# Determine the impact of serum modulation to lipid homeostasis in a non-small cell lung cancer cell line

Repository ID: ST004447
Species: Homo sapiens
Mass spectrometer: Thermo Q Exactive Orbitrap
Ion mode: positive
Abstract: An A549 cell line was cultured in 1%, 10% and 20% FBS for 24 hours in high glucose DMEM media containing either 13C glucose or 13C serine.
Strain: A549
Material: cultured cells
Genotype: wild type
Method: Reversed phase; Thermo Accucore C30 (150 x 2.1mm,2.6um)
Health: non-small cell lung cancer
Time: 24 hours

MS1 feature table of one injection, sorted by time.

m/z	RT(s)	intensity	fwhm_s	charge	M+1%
906.666	1104	2.2e5	5	-	-
665.582	1104	1.6e5	2	-	-
847.652	1105	5.5e5	20	-	-
799.543	1105	4.5e5	12	-	-
1146.384	1105	3.4e5	5	1	88
542.531	1105	2.6e5	5	-	-
1148.893	1105	2.3e5	6	-	-
359.027	1105	2.0e5	11	-	-
690.197	1105	1.5e5	4	-	-
739.630	1105	6.7e5	4	-	-
1156.882	1105	6.3e5	6	2	82
544.538	1105	3.4e5	6	-	-
1162.398	1105	2.8e5	8	-	-
811.642	1105	2.5e5	3	-	-
430.087	1105	1.7e5	7	-	-
216.985	1105	1.1e5	5	-	-
778.095	1106	6.1e5	9	1	73
776.087	1106	5.5e5	8	1	72
1155.877	1106	5.3e5	7	-	-
1158.889	1106	4.1e5	8	1	116
807.628	1106	3.1e5	5	-	-
809.635	1106	2.4e5	4	-	-
1151.864	1106	2.3e5	5	-	-
1164.909	1106	2.1e5	5	-	-
588.533	1106	1.8e5	3	-	-
218.512	1106	1.6e5	7	-	-
703.535	1106	1.1e6	7	-	-
773.078	1106	7.6e5	9	1	67
772.074	1106	6.2e5	6	-	-
220.838	1106	3.9e5	10	-	-
1145.378	1106	3.6e5	4	-	-
1152.867	1106	3.4e5	9	2	131
1169.882	1106	2.7e5	5	-	-
797.571	1107	9.0e5	9	-	-
756.572	1107	2.9e5	6	-	-
705.543	1107	2.2e5	5	-	-
220.056	1107	1.8e5	10	-	-
708.570	1107	1.4e5	6	-	-
1156.380	1107	6.1e5	7	1	86
1159.390	1107	5.2e5	7	2	91
